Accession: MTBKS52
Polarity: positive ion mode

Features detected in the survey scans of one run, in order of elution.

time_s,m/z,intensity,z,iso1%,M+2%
980,326.889,2.8e1,-,-,-
981,572.534,7.3e1,-,-,-
981,141.961,7.3e1,-,-,-
981,497.478,3.5e1,-,-,-
981,569.568,7.2e1,-,-,-
982,621.602,7.4e1,-,-,-
982,637.651,6.7e1,-,-,-
983,652.672,7.5e1,-,-,-
983,110.023,4.0e1,-,-,-
983,100.507,3.5e1,-,-,-
983,507.452,2.7e1,-,-,-
983,881.594,2.7e1,-,-,-
983,145.954,1.9e1,-,-,-
983,146.986,6.2e1,-,-,-
983,587.517,4.9e1,-,-,-
983,103.958,4.8e1,-,-,-
984,113.016,2.0e1,-,-,-
985,441.327,3.6e1,-,-,-
985,673.608,3.1e1,-,-,-
985,139.987,2.6e1,-,-,-
985,143.957,2.6e1,-,-,-
986,676.668,8.0e1,-,-,-
986,586.538,7.4e1,-,-,-
986,625.638,5.8e1,-,-,-
986,680.681,4.9e1,-,-,-
986,463.397,2.4e1,-,-,-
987,551.540,8.0e1,-,-,-
987,610.183,6.4e1,-,-,-
987,647.606,5.1e1,-,-,-
987,643.625,4.3e1,-,-,-
988,186.154,1.7e1,-,-,-
988,543.567,2.4e1,-,-,-
988,527.589,2.4e1,-,-,-
988,136.026,2.1e1,-,-,-
988,742.687,1.8e1,-,-,-
989,607.598,7.8e1,-,-,-
990,186.983,4.1e1,-,-,-
990,716.679,3.8e1,-,-,-
990,694.770,2.9e1,-,-,-
990,605.581,6.8e1,-,-,-
991,510.490,7.3e1,-,-,-
991,692.707,5.1e1,-,-,-
991,141.960,3.9e1,-,-,-
991,470.465,3.2e1,-,-,-
991,468.438,2.7e1,-,-,-
991,508.494,6.3e1,-,-,-
991,639.655,4.3e1,-,-,-
991,401.924,1.8e1,-,-,-
992,551.527,5.8e1,-,-,-
992,146.988,5.7e1,-,-,-
992,494.468,4.8e1,-,-,-
992,102.083,4.0e1,-,-,-
992,103.962,3.1e1,-,-,-
993,623.649,5.8e1,-,-,-
994,110.017,1.5e1,-,-,-
994,732.710,2.5e1,-,-,-
995,583.587,6.0e1,-,-,-
995,129.987,3.3e1,-,-,-
995,715.678,2.8e1,-,-,-
995,478.415,2.2e1,-,-,-
995,742.754,1.9e1,-,-,-
996,464.432,2.2e1,-,-,-
996,326.861,2.7e1,-,-,-
997,512.514,7.0e1,-,-,-
997,609.600,6.9e1,-,-,-
997,695.727,2.3e1,-,-,-
997,628.582,5.4e1,-,-,-
998,548.509,8.4e1,-,-,-
998,589.547,4.0e1,-,-,-
998,670.630,6.6e1,-,-,-
998,470.472,3.9e1,-,-,-
999,720.707,2.6e1,-,-,-
999,658.630,8.1e1,-,-,-
999,647.651,5.6e1,-,-,-
1000,392.284,7.7e1,-,-,-
1000,469.925,3.2e1,-,-,-
1000,102.093,2.8e1,-,-,-
1001,621.599,6.7e1,-,-,-
1001,436.359,3.0e1,-,-,-
1001,579.556,7.4e1,-,-,-
1001,593.569,7.3e1,-,-,-
1001,617.559,6.0e1,-,-,-
1001,532.475,5.4e1,-,-,-
1001,549.527,4.9e1,-,-,-
1001,555.526,2.7e1,-,-,-
1002,265.967,7.9e1,-,-,-
1002,623.637,7.4e1,-,-,-
1002,663.674,4.7e1,-,-,-
1002,129.987,3.6e1,-,-,-
1003,589.559,4.7e1,-,-,-
1004,556.563,6.5e1,-,-,-
1004,704.693,6.3e1,-,-,-
1004,628.589,5.8e1,-,-,-
1004,528.531,3.3e1,-,-,-
1004,585.490,3.2e1,-,-,-
1004,503.407,1.8e1,-,-,-
1004,534.506,8.1e1,-,-,-
1004,146.984,5.4e1,-,-,-
1004,505.414,1.9e1,-,-,-
1004,421.309,1.8e1,-,-,-
1005,670.624,5.8e1,-,-,-
1005,583.585,6.0e1,-,-,-
1005,665.671,5.3e1,-,-,-
1005,465.391,2.4e1,-,-,-
1005,717.682,2.2e1,-,-,-
1006,102.088,3.4e1,-,-,-
1006,612.524,3.3e1,-,-,-
1006,605.575,7.8e1,-,-,-
1006,508.487,7.4e1,-,-,-
1006,633.574,4.4e1,-,-,-
1006,103.956,2.9e1,-,-,-
1007,537.517,7.6e1,-,-,-
1007,698.650,4.8e1,-,-,-
1007,521.453,3.8e1,-,-,-
1008,658.602,6.9e1,-,-,-
1008,586.527,6.4e1,-,-,-
1008,149.936,1.9e1,-,-,-
1009,678.703,7.1e1,-,-,-
1009,640.619,6.2e1,-,-,-
1009,494.481,5.3e1,-,-,-
1009,438.412,1.6e1,-,-,-
1010,487.337,2.7e1,-,-,-
1011,492.445,4.8e1,-,-,-
1011,514.497,3.3e1,-,-,-
1011,479.410,2.5e1,-,-,-
1011,641.634,3.8e1,-,-,-
1011,415.273,2.8e1,-,-,-
1011,111.018,2.6e1,-,-,-
1012,539.526,6.7e1,-,-,-
1012,680.709,4.8e1,-,-,-
1012,406.336,7.2e1,-,-,-
1012,584.470,3.3e1,-,-,-
1013,583.573,5.9e1,-,-,-
1013,521.502,4.4e1,-,-,-
1013,601.551,4.1e1,-,-,-
1014,565.556,7.9e1,-,-,-
1014,577.566,6.0e1,-,-,-
1014,633.620,7.3e1,-,-,-
1014,755.620,2.4e1,-,-,-
1015,518.490,4.8e1,-,-,-
1015,634.882,5.0e1,-,-,-
1015,525.513,4.5e1,-,-,-
1015,544.476,4.3e1,-,-,-
1016,688.664,6.7e1,-,-,-
1016,563.537,6.5e1,-,-,-
1016,625.642,5.2e1,-,-,-
1016,545.475,4.6e1,-,-,-
1016,587.521,3.5e1,-,-,-
1016,519.441,3.3e1,-,-,-
1016,111.021,2.7e1,-,-,-
1016,589.516,4.3e1,-,-,-
1017,504.448,2.6e1,-,-,-
1017,111.016,1.9e1,-,-,-
1019,326.881,3.5e1,-,-,-
1019,619.462,2.9e1,-,-,-
1019,338.783,7.7e1,-,-,-
1019,649.655,6.7e1,-,-,-
1019,647.626,6.2e1,-,-,-
1019,625.527,2.1e1,-,-,-
1020,698.657,8.2e1,-,-,-
1020,690.682,7.9e1,-,-,-
1020,677.682,6.1e1,-,-,-
1020,146.986,5.3e1,-,-,-
1020,103.957,2.6e1,-,-,-
1021,674.650,8.2e1,-,-,-
1021,528.548,4.5e1,-,-,-
1022,712.681,3.7e1,-,-,-
1022,672.625,7.6e1,-,-,-
1023,643.562,4.2e1,-,-,-
1023,427.311,3.2e1,-,-,-
1023,694.783,2.3e1,-,-,-
1023,635.611,7.9e1,-,-,-
1023,532.473,6.7e1,-,-,-
1023,103.961,2.7e1,-,-,-
1023,470.454,2.6e1,-,-,-
1024,494.481,7.1e1,-,-,-
1024,680.686,6.4e1,-,-,-
1025,600.545,6.6e1,-,-,-
1025,566.896,8.3e1,-,-,-
1025,938.767,2.7e1,-,-,-
1026,518.446,5.0e1,-,-,-
1026,642.613,8.5e1,-,-,-
1027,651.651,7.2e1,-,-,-
1027,688.430,5.7e1,-,-,-
1027,634.858,5.7e1,-,-,-
1027,679.685,5.1e1,-,-,-
1027,529.423,3.4e1,-,-,-
1028,766.522,6.3e1,-,-,-
1028,653.665,6.3e1,-,-,-
1028,754.470,6.2e1,-,-,-
1029,537.527,7.4e1,-,-,-
1029,722.539,4.9e1,-,-,-
1029,512.509,7.9e1,-,-,-
1029,102.088,2.2e1,-,-,-
1030,577.544,7.8e1,-,-,-
1030,572.486,4.9e1,-,-,-
1030,585.575,3.2e1,-,-,-
1031,675.671,6.8e1,-,-,-
1031,103.958,2.9e1,-,-,-
1032,429.318,3.6e1,-,-,-
1033,494.473,6.8e1,-,-,-
1033,601.554,5.1e1,-,-,-
1033,717.677,3.0e1,-,-,-
1033,394.346,1.9e1,-,-,-
1034,146.987,5.5e1,-,-,-
1034,561.518,5.2e1,-,-,-
1035,770.859,7.6e1,-,-,-
1035,645.597,7.0e1,-,-,-
1035,656.614,8.1e1,-,-,-
1035,654.603,7.2e1,-,-,-
1035,641.598,4.3e1,-,-,-
1036,598.622,6.4e1,-,-,-
1036,657.631,5.8e1,-,-,-
1036,501.375,2.6e1,-,-,-
1037,586.533,7.9e1,-,-,-
1037,535.502,6.8e1,-,-,-
1037,640.589,6.0e1,-,-,-
1037,532.468,7.3e1,-,-,-
1039,462.854,2.7e1,-,-,-
1039,802.784,5.0e1,-,-,-
1039,598.826,4.4e1,-,-,-
1039,102.086,2.3e1,-,-,-
1040,572.524,7.9e1,-,-,-
1040,584.610,7.1e1,-,-,-
1040,734.792,5.9e1,-,-,-
1040,509.479,6.0e1,-,-,-
1040,760.691,1.9e1,-,-,-
1041,549.508,7.1e1,-,-,-
1041,570.472,3.8e1,-,-,-
1042,539.525,7.5e1,-,-,-
1043,547.483,5.2e1,-,-,-
1043,612.698,2.2e1,-,-,-
1043,530.842,4.5e1,-,-,-
1044,505.435,3.1e1,-,-,-
1044,496.472,7.1e1,-,-,-
1044,103.957,2.7e1,-,-,-
1044,750.782,2.6e1,-,-,-
1045,338.352,4.2e1,-,-,-
1045,702.676,5.5e1,-,-,-
1045,355.276,5.1e1,-,-,-
1046,974.813,5.0e1,-,-,-
1047,611.628,7.5e1,-,-,-
1047,523.491,6.0e1,-,-,-
1047,673.627,5.9e1,-,-,-
1047,569.642,3.2e1,-,-,-
1047,684.640,7.9e1,-,-,-
1048,129.986,3.4e1,-,-,-
1048,535.479,5.8e1,-,-,-
1048,406.335,5.1e1,-,-,-
1048,504.450,5.0e1,-,-,-
1049,666.785,5.1e1,-,-,-
1049,603.549,6.5e1,-,-,-
1050,518.473,6.4e1,-,-,-
1050,547.502,5.5e1,-,-,-
1050,706.681,5.3e1,-,-,-
1050,480.457,5.0e1,-,-,-
1051,514.519,5.8e1,-,-,-
1051,129.993,5.1e1,-,-,-
1052,642.600,7.8e1,-,-,-
1052,551.538,8.4e1,-,-,-
1052,584.592,8.0e1,-,-,-
1052,736.758,3.9e1,-,-,-
1052,984.786,2.2e1,-,-,-
1053,605.901,5.9e1,-,-,-
1053,454.453,2.7e1,-,-,-
1053,103.956,2.1e1,-,-,-
1053,685.446,7.3e1,-,-,-
1053,691.694,5.6e1,-,-,-
1054,754.529,2.6e1,-,-,-
1054,631.578,6.9e1,-,-,-
1054,699.638,3.1e1,-,-,-
1054,555.418,1.9e1,-,-,-
1055,700.651,4.2e1,-,-,-
1055,649.637,7.0e1,-,-,-
1055,541.548,5.0e1,-,-,-
1055,1149.776,2.0e1,-,-,-
1057,573.494,5.1e1,-,-,-
1057,621.609,7.2e1,-,-,-
1057,938.750,5.8e1,-,-,-
1057,598.860,3.7e1,-,-,-
1058,1180.775,2.7e1,-,-,-
1059,469.923,6.8e1,-,-,-
1059,603.542,5.2e1,-,-,-
1059,605.906,7.3e1,-,-,-
1059,565.538,7.3e1,-,-,-
1060,579.562,7.6e1,-,-,-
1060,734.804,8.3e1,-,-,-
1060,1148.753,2.7e1,-,-,-
1061,598.626,6.5e1,-,-,-
1062,658.634,7.7e1,-,-,-
1062,628.576,7.1e1,-,-,-
1063,670.626,6.0e1,-,-,-
1063,642.600,5.9e1,-,-,-
1063,690.676,6.7e1,-,-,-
1063,520.494,6.3e1,-,-,-
1063,533.481,5.3e1,-,-,-
1063,582.861,3.8e1,-,-,-
1064,494.479,5.3e1,-,-,-
1064,555.573,4.8e1,-,-,-
1064,1285.755,4.5e1,-,-,-
1065,584.482,4.6e1,-,-,-
1065,530.470,3.5e1,-,-,-
1065,573.514,5.7e1,-,-,-
1065,514.881,3.9e1,-,-,-
1066,619.600,7.8e1,-,-,-
1066,658.619,8.4e1,-,-,-
1066,700.658,6.0e1,-,-,-
1067,649.651,7.2e1,-,-,-
1067,535.494,4.8e1,-,-,-
1067,680.629,3.1e1,-,-,-
1069,104.508,4.1e1,-,-,-
1070,282.909,3.5e1,-,-,-
1070,126.974,6.4e1,-,-,-
1071,112.962,3.7e1,-,-,-
1072,109.023,5.8e1,-,-,-
1072,285.881,5.7e1,-,-,-
1075,408.787,7.9e1,-,-,-
1075,114.971,5.2e1,-,-,-
1075,453.812,3.2e1,-,-,-
1076,111.516,1.8e1,-,-,-
1078,484.793,5.3e1,-,-,-
1078,111.967,2.8e1,-,-,-
1078,236.950,8.4e1,-,-,-
1078,165.447,7.3e1,-,-,-
1078,159.968,6.2e1,-,-,-
1078,360.330,2.4e1,-,-,-
1078,322.846,1.7e1,-,-,-
1078,613.713,1.4e1,-,-,-
1079,695.661,3.4e1,-,-,-
1079,194.920,1.3e1,-,-,-
1080,223.918,5.4e1,-,-,-
1080,263.885,3.1e1,-,-,-
1080,109.022,3.0e1,-,-,-
1080,601.703,1.5e1,-,-,-
1080,173.953,5.3e1,-,-,-
1080,337.859,3.0e1,-,-,-
1081,128.959,6.3e1,-,-,-
1081,498.731,1.9e1,-,-,-
1081,350.877,4.4e1,-,-,-
1081,529.732,1.7e1,-,-,-
1081,321.344,1.2e1,-,-,-
1082,127.457,1.8e1,-,-,-
1082,287.892,7.3e1,-,-,-
1082,386.834,7.0e1,-,-,-
1082,146.976,3.1e1,-,-,-
1082,148.466,1.9e1,-,-,-
1083,183.991,4.0e1,-,-,-
1083,580.738,1.5e1,-,-,-
1083,111.976,5.3e1,-,-,-
1083,300.898,2.9e1,-,-,-
1083,133.980,2.6e1,-,-,-
1084,258.887,8.1e1,-,-,-
1084,142.969,6.8e1,-,-,-
1084,455.777,4.9e1,-,-,-
1084,111.518,1.9e1,-,-,-
1084,114.969,4.8e1,-,-,-
1084,110.520,4.6e1,-,-,-
1084,293.853,4.2e1,-,-,-
1084,140.950,1.2e1,-,-,-
1085,165.450,7.6e1,-,-,-
1085,443.281,1.2e1,-,-,-
1085,247.949,9.8e0,-,-,-
1086,502.775,2.1e1,-,-,-
1087,426.846,3.2e1,-,-,-
1087,238.941,2.3e1,-,-,-
1087,308.869,1.1e1,-,-,-
1088,117.953,1.2e1,-,-,-
1088,142.966,6.5e1,-,-,-
1088,165.979,9.1e0,-,-,-
1088,108.967,5.7e0,-,-,-
1089,305.885,1.8e1,-,-,-
1089,275.887,2.8e1,-,-,-
1089,100.522,8.8e0,-,-,-
1090,143.967,4.5e1,-,-,-
1090,171.997,4.3e1,-,-,-
1090,140.991,1.1e1,-,-,-
1090,166.472,8.2e0,-,-,-
1091,351.874,1.6e1,-,-,-
1091,311.873,1.2e1,-,-,-
1091,310.852,4.3e1,-,-,-
1092,225.901,1.5e1,-,-,-
1092,110.512,9.1e0,-,-,-
1093,128.959,5.3e1,-,-,-
1093,139.023,2.4e1,-,-,-
1093,305.868,1.8e1,-,-,-
1093,350.853,1.0e1,-,-,-
1093,131.932,8.7e0,-,-,-
1093,174.472,1.0e1,-,-,-
1095,117.939,1.4e1,-,-,-
1095,174.443,9.1e0,-,-,-
1095,154.986,6.8e1,-,-,-
1095,129.044,1.6e1,-,-,-
1095,322.846,6.1e0,-,-,-
1096,351.886,1.2e1,-,-,-
1096,190.980,5.1e0,-,-,-
1097,270.908,8.1e0,-,-,-
1097,487.764,5.4e0,-,-,-
1097,139.966,7.2e1,-,-,-
1097,142.963,7.0e1,-,-,-
1098,455.762,2.0e1,-,-,-
